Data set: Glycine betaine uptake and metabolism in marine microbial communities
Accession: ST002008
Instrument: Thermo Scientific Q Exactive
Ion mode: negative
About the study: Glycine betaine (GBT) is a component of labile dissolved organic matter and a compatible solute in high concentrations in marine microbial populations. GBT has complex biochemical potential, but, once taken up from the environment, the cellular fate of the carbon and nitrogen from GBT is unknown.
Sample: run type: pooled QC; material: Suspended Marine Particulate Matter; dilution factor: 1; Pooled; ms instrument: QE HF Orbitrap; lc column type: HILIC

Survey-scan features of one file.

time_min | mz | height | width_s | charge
17.32 | 222.9146 | 1.6e5 | 13 | -
17.32 | 129.0911 | 1.5e5 | 8 | -
17.32 | 249.9704 | 1.5e5 | 61 | -
17.36 | 143.1068 | 2.4e5 | 19 | -
17.37 | 172.0622 | 3.0e5 | 15 | -
17.37 | 228.0891 | 2.3e5 | 12 | -
17.37 | 166.0615 | 2.2e5 | 18 | -
17.37 | 119.0241 | 2.1e5 | 14 | -
17.37 | 146.0545 | 1.6e5 | 12 | -
17.37 | 156.0559 | 1.5e5 | 8 | -
17.37 | 101.0345 | 1.3e5 | 10 | -
17.37 | 199.0621 | 1.2e5 | 10 | -
17.37 | 166.0535 | 1.1e5 | 29 | -
17.40 | 150.0665 | 7.2e5 | 6 | -
17.40 | 107.0240 | 6.7e5 | 7 | -
17.40 | 159.0669 | 6.7e5 | 6 | -
17.40 | 173.0826 | 2.8e5 | 13 | -
17.40 | 116.0244 | 2.6e5 | 14 | -
17.40 | 201.0778 | 2.4e5 | 20 | -
17.40 | 146.0715 | 2.3e5 | 27 | -
17.40 | 184.0622 | 2.1e5 | 14 | -
17.40 | 174.0667 | 1.9e5 | 6 | -
17.40 | 178.0618 | 1.3e5 | 11 | -
17.42 | 138.0188 | 2.1e5 | 70 | -
17.44 | 61.0359 | 3.1e5 | 34 | -
17.44 | 256.9466 | 1.2e5 | 6 | -
17.48 | 129.0911 | 9.7e4 | 6 | -
17.51 | 95.0240 | 7.2e5 | 4 | -
17.51 | 100.0029 | 1.1e5 | 10 | -
17.53 | 105.9348 | 1.0e5 | 16 | -
17.55 | 111.0189 | 3.8e5 | 16 | -
17.55 | 60.9789 | 2.3e5 | 12 | -
17.55 | 272.9246 | 1.7e5 | 11 | -
17.55 | 171.1384 | 1.5e5 | 5 | -
17.55 | 248.9224 | 1.4e5 | 11 | -
17.56 | 100.0393 | 1.6e5 | 43 | -
17.58 | 150.0665 | 8.7e5 | 6 | -
17.58 | 95.0240 | 8.6e5 | 6 | -
17.58 | 82.0399 | 8.6e5 | 6 | -
17.58 | 108.0192 | 7.9e5 | 7 | -
17.58 | 124.0506 | 7.5e5 | 4 | -
17.58 | 175.0619 | 7.3e5 | 11 | -
17.58 | 110.0349 | 7.1e5 | 6 | -
17.58 | 162.0667 | 6.9e5 | 6 | -
17.58 | 123.0554 | 6.8e5 | 7 | -
17.58 | 147.0667 | 6.3e5 | 7 | -
17.58 | 121.0397 | 6.2e5 | 8 | -
17.58 | 93.0083 | 6.0e5 | 8 | -
17.58 | 189.0778 | 5.9e5 | 7 | -
17.58 | 187.0620 | 5.5e5 | 8 | -
17.58 | 149.0460 | 5.4e5 | 5 | -
17.58 | 146.0351 | 5.2e5 | 7 | -
17.58 | 198.0782 | 5.0e5 | 7 | -
17.58 | 111.0553 | 5.0e5 | 9 | -
17.58 | 144.0559 | 4.9e5 | 8 | -
17.58 | 97.0396 | 4.8e5 | 5 | -
17.58 | 125.0347 | 4.8e5 | 11 | -
17.58 | 152.0458 | 4.4e5 | 7 | -
17.58 | 202.0731 | 4.3e5 | 8 | -
17.58 | 173.0463 | 4.1e5 | 8 | -
17.58 | 133.0398 | 3.9e5 | 8 | -
17.58 | 137.0348 | 3.9e5 | 7 | -
17.58 | 161.0462 | 3.8e5 | 7 | -
17.58 | 210.0782 | 3.5e5 | 7 | -
17.58 | 94.0036 | 2.9e5 | 13 | -
17.58 | 61.0049 | 2.8e5 | 11 | -
17.58 | 123.0190 | 2.7e5 | 8 | -
17.58 | 150.0301 | 2.7e5 | 10 | -
17.58 | 134.0715 | 2.5e5 | 13 | -
17.58 | 166.0616 | 2.5e5 | 11 | -
17.58 | 117.0189 | 2.4e5 | 6 | -
17.58 | 120.0193 | 2.2e5 | 8 | -
17.59 | 198.9559 | 1.2e5 | 7 | -
17.59 | 89.0232 | 1.2e5 | 8 | -
17.62 | 61.0270 | 3.4e5 | 10 | -
17.62 | 61.0096 | 2.2e5 | 16 | -
17.64 | 61.1146 | 7.5e5 | 82 | -
17.64 | 60.8696 | 7.0e5 | 26 | -
17.64 | 246.9301 | 2.5e5 | 13 | -
17.64 | 190.9745 | 2.1e5 | 113 | -
17.64 | 280.9059 | 2.1e5 | 49 | -
17.66 | 188.9539 | 2.2e5 | 13 | -
17.66 | 112.9981 | 1.8e5 | 40 | -
17.66 | 265.9104 | 1.4e5 | 6 | -
17.69 | 166.0535 | 1.4e5 | 23 | -
17.69 | 162.9593 | 1.3e5 | 20 | -
17.70 | 180.9575 | 3.8e5 | 92 | -
17.70 | 60.9570 | 2.8e5 | 11 | -
17.70 | 206.9522 | 1.9e5 | 23 | -
17.70 | 256.9468 | 1.8e5 | 11 | -
17.72 | 133.9841 | 1.2e5 | 12 | -
17.73 | 60.9799 | 2.3e5 | 16 | -
17.75 | 222.9146 | 1.9e5 | 6 | -
17.75 | 201.0778 | 1.7e5 | 7 | -
17.75 | 76.9868 | 1.4e5 | 7 | -
17.77 | 60.9671 | 6.0e5 | 10 | -
17.77 | 134.9810 | 1.5e5 | 22 | -
17.78 | 96.0556 | 1.1e5 | 6 | -
17.80 | 157.0512 | 5.8e5 | 7 | -
17.80 | 175.0619 | 4.8e5 | 7 | -
17.80 | 190.0729 | 2.9e5 | 6 | -
17.80 | 164.0458 | 2.5e5 | 6 | -
17.80 | 119.0240 | 2.4e5 | 7 | -
17.80 | 161.0460 | 2.2e5 | 5 | -
17.80 | 172.0622 | 2.2e5 | 22 | -
17.80 | 146.0350 | 2.1e5 | 7 | -
17.80 | 216.0888 | 2.0e5 | 10 | -
17.80 | 304.9208 | 1.9e5 | 29 | -
17.80 | 152.0456 | 1.8e5 | 8 | -
17.80 | 165.0774 | 1.6e5 | 6 | -
17.80 | 110.0430 | 1.4e5 | 7 | -
17.80 | 134.0714 | 1.3e5 | 9 | -
17.80 | 191.0934 | 1.0e5 | 9 | -
17.81 | 72.0079 | 2.6e5 | 38 | -
17.81 | 129.0911 | 1.3e5 | 25 | -
17.81 | 112.9845 | 1.1e5 | 7 | -
17.83 | 121.0285 | 2.8e5 | 23 | -
17.86 | 61.0172 | 7.2e5 | 20 | -
17.86 | 88.0028 | 1.9e5 | 24 | -
17.86 | 265.9103 | 1.6e5 | 20 | -
17.88 | 105.9348 | 1.1e5 | 10 | -
17.89 | 236.9149 | 1.0e5 | 7 | -
17.91 | 60.9737 | 2.2e5 | 44 | -
17.91 | 171.1384 | 1.3e5 | 8 | -
17.92 | 205.1595 | 1.7e5 | 51 | -
17.92 | 232.9241 | 1.1e5 | 10 | -
17.92 | 180.0771 | 1.0e5 | 6 | -
17.94 | 60.9667 | 8.4e5 | 10 | -
17.95 | 131.0354 | 8.7e5 | 7 | -
17.95 | 134.0351 | 8.6e5 | 8 | -
17.95 | 122.0349 | 8.2e5 | 8 | -
17.95 | 163.0618 | 8.0e5 | 12 | -
17.95 | 130.0401 | 7.3e5 | 7 | -
17.95 | 90.0086 | 7.0e5 | 6 | -
17.95 | 157.0512 | 6.0e5 | 9 | -
17.95 | 107.0433 | 4.1e5 | 7 | -
17.95 | 119.0241 | 3.1e5 | 8 | -
17.95 | 116.0244 | 2.9e5 | 34 | -
17.95 | 133.0398 | 2.4e5 | 9 | -
17.95 | 173.0462 | 2.3e5 | 7 | -
17.95 | 146.0716 | 2.3e5 | 8 | -
17.95 | 89.0133 | 2.3e5 | 4 | -
17.95 | 117.0186 | 2.0e5 | 8 | -
17.95 | 120.0193 | 2.0e5 | 8 | -
17.95 | 133.0591 | 1.9e5 | 6 | -
17.95 | 135.0555 | 1.8e5 | 12 | -
17.95 | 164.0458 | 1.7e5 | 7 | -
17.95 | 101.0233 | 1.5e5 | 61 | -
17.95 | 185.0825 | 1.3e5 | 8 | -
17.95 | 174.0779 | 1.3e5 | 5 | -
17.95 | 139.0503 | 1.3e5 | 5 | -
17.95 | 123.0190 | 1.1e5 | 6 | -
17.97 | 173.0826 | 1.8e5 | 22 | -
17.99 | 61.0359 | 3.3e5 | 29 | -
17.99 | 67.0290 | 2.3e5 | 9 | -
17.99 | 113.0346 | 1.6e5 | 6 | -
17.99 | 253.9026 | 1.2e5 | 7 | -
18.00 | 161.0461 | 2.5e5 | 8 | -
18.00 | 216.0889 | 1.6e5 | 26 | -
18.00 | 210.0781 | 1.3e5 | 8 | -
18.00 | 85.0284 | 9.3e4 | 13 | -
18.02 | 222.9148 | 1.2e5 | 9 | -
18.02 | 141.0005 | 1.0e5 | 10 | -
18.03 | 61.0053 | 2.5e5 | 8 | -
18.03 | 61.0099 | 1.7e5 | 7 | -
18.03 | 108.0385 | 1.4e5 | 18 | -
18.05 | 123.9010 | 1.2e5 | 8 | -
18.06 | 110.0349 | 4.9e5 | 13 | -
18.06 | 76.9868 | 2.6e5 | 8 | -
18.06 | 96.0556 | 1.8e5 | 42 | -
18.08 | 171.1384 | 1.0e5 | 8 | -
18.10 | 188.9539 | 1.6e5 | 14 | -
18.13 | 134.9809 | 1.4e5 | 13 | -
18.13 | 256.9471 | 1.1e5 | 10 | -
18.14 | 222.9147 | 1.6e5 | 14 | -
18.14 | 249.9704 | 1.3e5 | 36 | -
18.16 | 156.9424 | 2.3e5 | 40 | -
18.17 | 92.0243 | 8.5e5 | 5 | -
18.17 | 122.0350 | 7.8e5 | 5 | -
18.17 | 163.0618 | 7.8e5 | 6 | -
18.17 | 134.0351 | 7.3e5 | 5 | -
18.17 | 82.0287 | 7.0e5 | 17 | -
18.17 | 131.0354 | 6.5e5 | 5 | -
18.17 | 175.0620 | 5.7e5 | 7 | -
18.17 | 157.0512 | 5.5e5 | 7 | -
18.17 | 130.0402 | 5.4e5 | 5 | -
18.17 | 162.0667 | 5.0e5 | 4 | -
18.17 | 159.0669 | 5.0e5 | 4 | -
18.17 | 171.0670 | 4.9e5 | 9 | -
18.17 | 186.0781 | 4.4e5 | 4 | -
18.17 | 90.0086 | 4.0e5 | 8 | -
18.17 | 147.0668 | 3.9e5 | 7 | -
18.17 | 149.0460 | 3.5e5 | 4 | -
18.17 | 93.0083 | 3.3e5 | 4 | -
18.17 | 187.0621 | 3.2e5 | 8 | -
18.17 | 60.9797 | 3.1e5 | 8 | -
18.17 | 173.0826 | 3.0e5 | 3 | -
18.17 | 61.0269 | 2.9e5 | 5 | -
18.17 | 161.0462 | 2.8e5 | 6 | -
18.17 | 160.0509 | 2.7e5 | 6 | -
